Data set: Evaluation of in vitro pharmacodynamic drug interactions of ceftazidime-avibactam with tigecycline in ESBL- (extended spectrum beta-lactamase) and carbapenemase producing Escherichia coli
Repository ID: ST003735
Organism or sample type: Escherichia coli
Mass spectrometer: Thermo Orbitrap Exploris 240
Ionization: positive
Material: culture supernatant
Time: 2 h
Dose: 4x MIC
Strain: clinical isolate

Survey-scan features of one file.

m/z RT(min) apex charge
245.2011 2.40 7.3e5 -
647.3305 2.40 6.5e5 -
618.3482 2.40 6.4e5 -
356.2652 2.40 5.7e5 -
247.1896 2.42 1.8e6 -
573.4049 2.42 1.2e6 -
245.1724 2.42 9.9e5 -
327.1910 2.42 9.5e5 -
521.2963 2.42 9.0e5 -
505.2287 2.42 7.7e5 -
229.1468 2.42 6.8e5 -
604.3333 2.42 6.1e5 1
231.1583 2.42 5.9e5 -
132.1017 2.43 6.4e6 -
245.1922 2.43 3.4e6 -
245.1961 2.43 2.5e6 -
306.1080 2.43 2.4e6 1
288.0975 2.43 1.6e6 -
489.3641 2.43 1.4e6 -
245.2397 2.43 1.2e6 -
268.1037 2.43 1.0e6 -
74.0963 2.43 7.0e5 -
550.2866 2.45 2.0e6 1
120.0806 2.45 1.6e6 -
305.1492 2.45 1.4e6 -
61.2969 2.45 1.2e6 -
286.2123 2.45 5.7e5 -
246.1827 2.47 4.2e6 -
572.4008 2.47 2.8e6 -
231.1627 2.47 1.1e6 -
323.1386 2.47 9.7e5 -
525.3752 2.47 6.7e5 -
376.2227 2.48 3.3e6 1
199.1803 2.48 2.5e6 -
358.2082 2.48 1.5e6 1
544.3334 2.48 1.3e6 1
537.3749 2.48 9.4e5 -
560.4010 2.50 2.1e6 1
245.2367 2.50 1.3e6 -
576.3957 2.50 8.7e5 1
477.2467 2.50 6.5e5 -
245.1785 2.51 3.9e6 -
657.3960 2.53 2.0e6 -
89.0418 2.53 8.3e5 -
153.1021 2.53 6.7e5 -
558.3855 2.54 1.6e6 1
392.1924 2.54 1.6e6 1
118.1225 2.54 1.5e6 -
461.2730 2.54 1.4e6 1
574.4169 2.54 1.4e6 1
245.1982 2.54 1.2e6 -
231.1627 2.54 1.0e6 -
658.4569 2.54 8.0e5 -
740.4903 2.56 2.3e6 1
287.1598 2.56 1.6e6 -
251.1412 2.56 1.4e6 -
562.3801 2.56 7.4e5 -
851.5584 2.56 6.0e5 1
227.1389 2.57 3.1e6 1
268.1289 2.57 3.1e6 1
468.2446 2.57 1.1e6 -
580.3814 2.57 9.3e5 -
70.0650 2.59 3.5e6 -
120.0806 2.59 1.3e6 -
566.3653 2.59 1.1e6 -
94.0650 2.59 9.1e5 -
228.4172 2.61 8.6e5 -
306.1081 2.62 1.1e6 -
258.1444 2.62 7.0e5 -
288.0975 2.62 6.8e5 -
245.1354 2.62 5.8e5 -
137.0456 2.64 6.8e6 1
251.1415 2.64 1.6e6 -
498.3279 2.64 8.4e5 -
715.4221 2.65 1.3e6 1
60.0443 2.65 1.2e6 -
245.1702 2.65 6.0e5 -
70.0650 2.67 3.5e6 -
766.5059 2.67 2.5e6 1
259.1108 2.67 7.0e5 -
578.3655 2.68 3.1e6 1
253.1571 2.68 1.5e6 -
366.1786 2.68 9.1e5 -
385.2806 2.68 7.8e5 -
570.3489 2.68 7.1e5 -
627.3702 2.68 6.4e5 -
643.4379 2.70 3.3e6 1
293.1129 2.70 2.8e6 1
251.1586 2.70 1.7e6 -
405.1653 2.70 1.6e6 1
169.1334 2.70 9.6e5 -
613.3431 2.70 9.5e5 -
659.4324 2.70 7.5e5 -
229.1182 2.71 5.7e6 1
329.2200 2.71 2.2e6 -
183.1126 2.71 2.0e6 1
457.2288 2.71 2.0e6 1
229.1617 2.71 7.7e5 -
403.1533 2.73 1.2e6 -
328.2393 2.73 6.3e5 -
245.1494 2.74 1.2e6 -
653.3857 2.76 9.3e5 1
254.1171 2.76 8.5e5 -
521.2236 2.76 7.6e5 1
120.0806 2.78 2.0e6 -
657.4426 2.78 1.3e6 -
166.0722 2.78 1.2e6 -
539.3181 2.78 1.1e6 -
599.3280 2.78 1.0e6 1
594.3851 2.78 8.4e5 -
180.1494 2.78 6.6e5 -
163.1228 2.78 6.2e5 -
597.3120 2.78 6.1e5 -
687.4096 2.78 5.7e5 1
325.1754 2.79 3.6e6 -
647.3279 2.79 1.6e6 -
328.2124 2.79 1.4e6 -
361.1985 2.79 1.2e6 -
696.3801 2.79 9.8e5 -
578.3180 2.79 8.6e5 -
604.3332 2.79 6.5e5 -
228.4183 2.81 6.5e5 -
124.0391 2.82 1.6e6 -
326.1708 2.82 1.4e6 1
360.1953 2.84 4.8e6 -
749.4065 2.84 1.4e6 1
61.0395 2.84 1.1e6 -
619.3077 2.84 7.8e5 -
280.1674 2.84 7.5e5 -
648.3308 2.84 5.9e5 -
307.1110 2.85 7.0e5 -
288.0976 2.85 6.4e5 -
559.3313 2.85 6.1e5 -
388.2074 2.85 5.7e5 -
306.1081 2.88 1.9e6 -
156.1129 2.88 1.4e6 -
798.4588 2.88 6.1e5 -
721.3868 2.91 1.7e6 1
229.1468 2.91 9.7e5 -
719.4326 2.91 6.8e5 1
267.1608 2.91 6.3e5 -
272.1391 2.91 6.2e5 -
252.1474 2.93 2.9e6 -
558.3277 2.93 2.2e6 -
409.2523 2.93 1.7e6 1
247.1187 2.93 1.7e6 -
741.4284 2.93 9.0e5 1
701.4069 2.95 1.2e6 -
721.4485 2.95 9.9e5 1
164.0704 2.95 7.7e5 -
358.1428 2.95 6.2e5 -
493.2264 2.95 5.7e5 -
633.3122 2.96 6.1e5 -
408.2489 2.98 6.9e6 -
240.1017 2.98 6.0e6 1
261.0901 2.98 3.2e6 1
231.1640 2.98 7.2e5 -
350.2071 2.99 5.2e6 1
120.0807 2.99 3.4e6 1
644.3756 2.99 2.1e6 1
735.3910 2.99 1.1e6 -
362.2106 2.99 8.2e5 -
623.3834 2.99 8.1e5 -
521.1727 2.99 7.4e5 -
624.3964 2.99 6.4e5 1
219.1490 2.99 6.0e5 -
445.3016 3.01 2.3e6 1
580.3700 3.01 9.4e5 1
245.1282 3.01 9.4e5 -
378.2132 3.01 8.9e5 1
209.1283 3.01 8.9e5 -
513.2677 3.01 8.7e5 1
607.3803 3.01 8.7e5 -
206.1174 3.01 6.3e5 -
85.0759 3.02 1.5e6 -
229.1472 3.02 1.2e6 -
235.1439 3.02 8.3e5 -
416.2151 3.02 6.8e5 -
319.2053 3.02 6.4e5 -
622.3800 3.04 1.9e6 -
658.3790 3.04 7.1e5 1
266.1509 3.04 7.0e5 -
656.3652 3.04 5.9e5 -
265.1637 3.05 8.6e5 -
525.2701 3.07 2.8e6 1
229.1618 3.07 1.3e6 -
699.3909 3.08 9.1e5 -
189.1020 3.08 8.1e5 -
174.1235 3.10 5.9e5 -
287.1710 3.12 3.7e6 1
285.1342 3.12 3.5e6 1
396.1948 3.12 1.7e6 -
104.0527 3.12 1.0e6 -
556.3333 3.13 1.2e6 1
227.1251 3.15 7.7e5 -
342.2132 3.16 1.3e6 -
429.2816 3.16 1.1e6 -
314.2071 3.21 6.9e6 1
415.2547 3.22 2.0e6 1
487.3121 3.22 1.2e6 -
619.3438 3.22 1.1e6 1
654.3483 3.22 5.8e5 1
357.1653 3.24 2.1e6 1
346.2333 3.24 1.7e6 -
229.1473 3.24 1.4e6 -
231.1583 3.24 7.3e5 -
229.1599 3.26 2.6e6 -
231.1620 3.26 1.8e6 -
587.3280 3.26 7.7e5 -
173.1283 3.26 7.2e5 -
270.1097 3.27 4.1e6 -
271.1022 3.27 1.7e6 1
227.1752 3.27 9.2e5 -
293.6470 3.27 6.8e5 2
120.0806 3.29 1.4e6 -
229.1486 3.29 1.4e6 -
313.1544 3.29 9.6e5 1
249.0901 3.30 1.3e6 1
70.0650 3.32 3.7e6 -
556.3697 3.32 2.9e6 1
305.1491 3.32 1.6e6 1
460.2633 3.32 9.4e5 -
185.1283 3.33 1.2e6 -
641.4221 3.33 9.7e5 -
417.2161 3.35 1.1e6 -
213.1596 3.36 3.2e6 -
655.4380 3.36 6.2e5 1
643.4378 3.38 3.0e6 1
413.2754 3.38 2.9e6 -
120.0806 3.38 1.5e6 -
586.2863 3.38 1.0e6 -
584.3214 3.41 9.3e5 -
297.1264 3.44 6.1e6 1
87.0995 3.44 7.3e5 -
359.1597 3.46 3.1e6 1
633.3120 3.46 2.8e6 1
445.3015 3.46 1.3e6 -
317.2198 3.46 1.1e6 -
354.1786 3.46 9.7e5 -
633.4439 3.46 7.4e5 -
105.1039 3.46 6.6e5 -
548.3917 3.46 6.3e5 -
631.4378 3.47 6.7e6 -
578.3544 3.47 1.5e6 1
557.4013 3.47 9.5e5 -
718.3642 3.47 9.4e5 -
414.2789 3.47 6.9e5 -
653.4203 3.49 7.4e5 -
259.1651 3.52 9.4e5 -
632.4414 3.53 2.1e6 -
231.1232 3.53 1.3e6 -
171.1490 3.55 4.3e6 1
437.3692 3.55 1.6e6 1
104.1047 3.55 1.2e6 -
73.0839 3.55 1.0e6 -
231.1525 3.55 7.4e5 -
138.0912 3.55 7.2e5 -
231.2165 3.57 1.6e6 -
131.1177 3.57 1.3e6 -
281.0985 3.57 8.5e5 -
245.1281 3.57 8.5e5 -
316.2103 3.57 6.3e5 -
316.2348 3.57 6.2e5 -
231.1820 3.58 1.4e6 -
532.3697 3.58 1.3e6 -
318.2293 3.58 1.2e6 -
364.1862 3.58 9.2e5 -
542.3907 3.58 6.5e5 -
231.1622 3.60 5.8e6 -
550.3340 3.60 3.0e6 1
651.4065 3.60 2.4e6 1
338.2045 3.60 1.7e6 1
229.0973 3.60 8.7e5 -
566.3542 3.61 4.2e6 -
399.2599 3.61 4.1e6 1
72.0794 3.61 4.1e6 -
185.1647 3.61 4.1e6 1
459.2598 3.61 3.2e6 -
247.1438 3.61 2.7e6 1
231.1798 3.61 2.2e6 -
121.0646 3.61 1.7e6 -
482.2968 3.61 1.4e6 -
358.1734 3.61 1.1e6 -
570.3029 3.61 8.8e5 -
382.1969 3.61 6.1e5 -
374.1474 3.61 5.7e5 -
233.1742 3.63 3.7e6 -
302.2072 3.63 2.1e6 -
231.1215 3.63 1.8e6 -
497.2423 3.63 1.2e6 1
231.1871 3.63 9.1e5 -
598.3227 3.63 6.8e5 1
233.1702 3.63 5.9e5 -
231.1760 3.64 6.2e6 -
238.1375 3.64 1.5e6 -
219.1490 3.64 1.4e6 -
629.4219 3.64 1.0e6 -
564.3385 3.66 1.8e6 1
567.3579 3.66 1.1e6 -
272.1964 3.66 7.5e5 -
585.4077 3.67 6.0e5 -
279.1334 3.69 9.2e5 -
271.1893 3.70 3.4e6 -
232.1672 3.72 5.9e6 -
112.0868 3.72 2.3e6 -
231.2184 3.72 2.0e6 -
665.3383 3.74 9.7e5 1
342.2495 3.74 9.3e5 -
257.1858 3.74 6.9e5 -
723.3912 3.75 1.3e6 1
491.2859 3.77 6.7e6 1
639.4189 3.77 1.2e6 1
236.1157 3.77 1.0e6 -
461.3330 3.77 8.7e5 -
461.2424 3.78 3.3e6 1
270.1845 3.78 1.2e6 -
86.0947 3.78 1.2e6 -
562.3804 3.78 7.8e5 -
228.4188 3.78 6.6e5 -
386.2476 3.80 9.2e5 -
548.3647 3.80 8.4e5 1
231.2191 3.81 1.3e6 -
241.1544 3.81 8.3e5 -
548.3185 3.81 6.2e5 -
200.1280 3.83 1.1e6 -
385.2442 3.84 4.0e6 -
627.4067 3.84 1.7e6 1
196.0967 3.84 6.7e5 -
493.2288 3.86 1.8e6 1
221.0920 3.87 4.2e6 1
259.1285 3.87 6.7e5 -
613.4276 3.87 6.4e5 -
271.1763 3.89 1.2e6 -
639.4052 3.89 7.0e5 1
229.1467 3.91 2.0e6 -
221.1032 3.91 8.6e5 -
378.2020 3.91 5.7e5 -
160.1330 3.92 3.3e6 1
426.2020 3.92 1.6e6 -
131.1177 3.94 2.4e6 1
542.3542 3.94 1.7e6 -
779.5123 3.95 8.2e5 1
380.2176 3.95 6.2e5 -
211.1440 3.98 1.9e6 -
532.3098 3.98 1.1e6 -
229.2004 3.98 1.0e6 -
548.2838 3.98 8.4e5 1
229.1459 4.01 4.1e6 -
738.4749 4.03 3.2e6 1
454.2655 4.03 7.6e5 -
576.3413 4.04 1.4e6 1
348.1949 4.04 1.1e6 1
120.0806 4.06 2.9e6 -
442.2656 4.06 1.7e6 1
578.3209 4.06 1.0e6 -
356.1529 4.06 6.4e5 -
545.3735 4.06 5.7e5 -
87.0996 4.07 1.3e6 -
229.1045 4.07 1.1e6 -
751.5064 4.09 1.2e6 -
435.1758 4.09 1.1e6 -
340.1693 4.09 6.3e5 -
295.1761 4.11 2.4e6 1
339.1659 4.14 3.6e6 -
229.1371 4.14 1.1e6 -
392.1926 4.14 6.2e5 -
416.2582 4.14 6.1e5 -
355.1497 4.15 3.8e6 -
596.3278 4.15 1.0e6 -
663.3225 4.15 7.7e5 -
229.1340 4.15 6.7e5 -
570.3491 4.15 5.9e5 -
84.0806 4.17 5.8e5 -
635.4117 4.18 3.9e6 1
229.1659 4.18 3.0e6 -
752.5097 4.18 6.0e5 -
311.1598 4.20 1.7e6 -
74.0711 4.21 3.0e6 -
583.2965 4.21 2.2e6 1
624.3859 4.21 8.9e5 -
583.3918 4.23 1.2e6 1
416.2153 4.23 1.2e6 -
120.0806 4.25 3.9e6 -
361.1948 4.25 2.5e6 -
74.0711 4.26 5.5e6 -
183.1490 4.26 2.5e6 -
251.1365 4.26 1.9e6 -
228.4164 4.26 1.3e6 -
554.3540 4.26 9.5e5 -
267.1102 4.26 9.2e5 -
467.2973 4.26 8.7e5 -
669.3962 4.26 8.2e5 -
558.3126 4.26 5.9e5 -
457.3016 4.28 2.7e6 -
229.2039 4.28 1.7e6 -
432.1892 4.28 9.8e5 -
229.2018 4.29 3.7e6 1
229.1681 4.29 2.5e6 -
229.1373 4.29 1.9e6 -
229.1725 4.29 1.3e6 -
